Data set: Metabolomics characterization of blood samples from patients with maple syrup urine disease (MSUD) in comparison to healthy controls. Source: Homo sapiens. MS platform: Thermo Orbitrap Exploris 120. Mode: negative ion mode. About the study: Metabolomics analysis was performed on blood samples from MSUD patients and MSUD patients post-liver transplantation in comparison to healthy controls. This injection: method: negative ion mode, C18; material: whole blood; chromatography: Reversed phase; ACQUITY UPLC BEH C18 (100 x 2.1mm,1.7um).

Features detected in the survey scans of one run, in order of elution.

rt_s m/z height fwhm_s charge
51 92.927 1.1e7 7 -
53 128.034 2.0e7 10 1
53 171.007 6.3e6 10 1
53 135.030 9.3e7 4 1
56 151.025 5.7e7 6 -
56 94.924 7.5e6 2 -
56 102.956 4.2e6 4 -
56 112.985 4.7e6 5 1
57 151.025 6.5e7 2 -
58 94.924 7.6e6 4 -
59 151.025 8.1e7 3 1
60 89.023 7.1e7 3 -
60 130.086 4.8e6 7 -
60 91.003 3.8e7 10 -
61 89.023 6.8e7 2 -
61 279.039 5.7e7 6 1
61 117.018 1.9e7 12 1
61 243.062 1.8e7 10 1
63 320.062 1.1e7 5 1
63 78.958 1.2e7 13 -
63 130.086 6.1e6 3 -
64 180.066 9.7e6 8 1
64 94.924 7.3e6 2 -
64 134.894 5.1e6 7 -
64 132.945 4.6e6 9 -
64 91.003 3.4e7 1 -
65 89.023 6.5e7 6 -
66 130.050 5.4e6 5 1
66 117.018 5.5e6 5 -
66 160.841 5.4e6 6 -
66 162.838 5.3e6 7 -
67 91.003 3.5e7 3 -
67 92.927 1.2e7 28 -
68 94.924 8.1e6 3 -
68 91.003 3.9e7 2 -
70 94.924 7.7e6 10 -
72 130.086 8.0e6 7 1
72 102.956 4.9e6 16 -
72 91.003 3.3e7 2 -
73 112.985 6.2e6 13 1
73 201.038 3.9e6 6 1
74 91.003 3.5e7 2 -
74 96.969 3.0e7 3 -
76 96.969 3.4e7 2 1
78 91.003 3.5e7 3 -
78 96.968 3.7e7 2 -
79 91.003 3.4e7 1 -
80 96.969 3.9e7 5 -
81 89.023 4.8e7 3 -
81 267.073 2.1e8 3 1
81 303.050 2.8e7 3 1
81 346.055 1.4e7 2 1
81 362.050 1.1e7 2 1
81 325.032 9.3e6 3 1
81 365.050 7.5e6 3 1
81 298.069 5.4e6 2 1
81 282.084 4.3e6 2 1
81 91.003 3.8e7 4 -
82 96.959 5.8e6 3 -
82 78.958 8.2e6 3 -
83 162.838 4.4e6 23 -
84 96.969 3.5e7 2 -
84 94.924 5.9e6 2 -
85 89.023 4.9e7 2 -
86 91.003 3.6e7 2 -
87 96.968 3.1e7 2 -
87 94.924 6.3e6 6 -
88 89.023 5.0e7 1 1
88 91.003 3.7e7 4 -
88 102.956 4.4e6 9 -
91 146.982 4.0e6 28 -
92 102.956 3.9e6 5 -
92 91.003 3.6e7 3 -
93 160.841 4.4e6 23 -
94 91.003 3.6e7 2 -
96 96.969 2.4e7 6 -
96 283.068 8.1e6 8 1
97 89.023 5.8e7 15 -
97 91.003 3.7e7 3 -
99 94.924 4.4e6 5 -
99 91.003 3.8e7 4 -
100 78.958 4.6e6 2 -
101 169.102 1.3e7 9 -
101 78.958 4.3e6 2 -
102 94.924 4.2e6 5 -
104 91.003 3.9e7 2 -
104 89.023 4.6e7 5 -
105 91.003 3.6e7 1 -
105 164.071 2.8e7 10 1
105 232.059 4.0e6 9 1
105 94.924 3.9e6 3 -
106 91.003 3.6e7 3 -
106 78.958 4.2e6 3 -
107 112.985 6.2e6 31 -
107 89.023 4.2e7 1 -
109 78.958 4.2e6 3 -
110 91.003 3.8e7 3 -
111 89.023 4.1e7 1 -
112 162.838 6.3e6 9 -
114 91.003 3.7e7 2 -
116 89.023 4.6e7 3 -
116 91.003 3.6e7 2 -
118 91.003 4.0e7 3 -
118 78.958 5.0e6 13 -
119 96.959 7.0e6 9 -
119 96.969 2.3e7 23 -
121 91.003 3.8e7 1 -
124 197.807 1.9e7 80 -
124 199.804 9.2e6 80 -
126 195.810 1.5e7 80 -
126 89.023 5.0e7 5 -
126 91.003 3.8e7 3 -
127 91.003 3.6e7 2 -
129 89.023 4.9e7 1 -
130 91.003 3.7e7 2 -
133 91.003 3.7e7 1 -
136 91.003 3.4e7 1 -
136 91.003 3.8e7 6 -
142 89.023 4.0e7 1 1
142 91.003 3.6e7 3 -
146 91.003 3.8e7 1 -
146 96.969 4.3e6 11 -
147 89.023 4.0e7 5 -
147 91.003 3.6e7 1 -
148 91.003 3.7e7 1 -
152 89.023 3.7e7 4 -
152 91.003 3.6e7 2 1
155 91.003 3.7e7 2 -
156 89.023 3.5e7 2 -
156 91.003 3.3e7 1 -
158 89.023 3.5e7 3 -
159 112.985 3.9e6 35 -
160 89.023 3.2e7 1 -
161 89.023 3.3e7 4 -
165 91.003 3.7e7 6 -
166 89.023 3.2e7 2 -
169 89.023 3.1e7 2 -
169 91.003 3.6e7 2 -
170 89.023 3.0e7 2 -
170 218.103 1.1e7 6 1
170 245.114 5.9e6 7 1
170 91.003 4.0e7 2 -
171 89.023 3.1e7 1 -
173 148.949 4.0e6 11 1
175 89.023 3.0e7 2 -
177 91.003 3.7e7 2 -
179 89.023 3.0e7 2 -
180 91.003 3.9e7 5 -
181 89.023 2.9e7 1 -
183 205.839 4.2e6 70 -
183 89.023 3.0e7 2 -
184 91.003 3.7e7 2 -
185 89.023 3.0e7 1 -
185 89.023 3.0e7 2 -
188 91.003 3.6e7 2 -
188 207.836 4.0e6 70 -
188 89.023 3.2e7 3 -
190 158.978 1.0e7 54 -
191 148.949 5.7e6 21 -
193 89.023 2.9e7 4 -
193 203.082 2.5e7 3 1
196 91.003 4.1e7 3 -
196 198.032 1.9e8 4 1
196 181.005 5.7e6 4 1
196 266.020 5.2e6 5 1
197 190.054 3.8e7 4 1
197 89.023 2.9e7 5 -
197 116.928 5.2e6 142 -
198 312.013 4.2e6 11 1
199 279.098 4.3e6 4 1
200 89.023 2.7e7 4 -
201 91.003 4.1e7 2 -
202 91.003 4.1e7 2 -
203 158.978 8.6e6 5 -
203 91.003 3.9e7 1 -
204 91.003 4.2e7 3 -
205 89.023 2.5e7 4 -
207 158.978 1.1e7 4 -
207 91.003 4.3e7 3 -
209 91.003 4.3e7 2 -
210 89.023 2.2e7 2 -
210 91.003 4.0e7 2 -
212 89.023 2.4e7 6 -
212 91.003 4.1e7 1 -
214 91.003 4.2e7 2 -
216 89.023 2.1e7 5 -
216 91.003 4.5e7 3 -
218 91.003 4.4e7 1 -
220 91.003 4.4e7 3 -
221 89.023 2.1e7 1 -
222 91.003 4.3e7 5 -
227 91.003 4.2e7 2 -
228 89.023 2.1e7 42 -
235 273.128 5.8e6 3 1
236 158.978 1.4e7 31 -
236 112.985 4.0e6 8 -
239 192.066 1.2e7 4 1
239 138.920 8.0e6 30 -
243 158.978 1.5e7 22 1
243 394.161 4.0e6 3 1
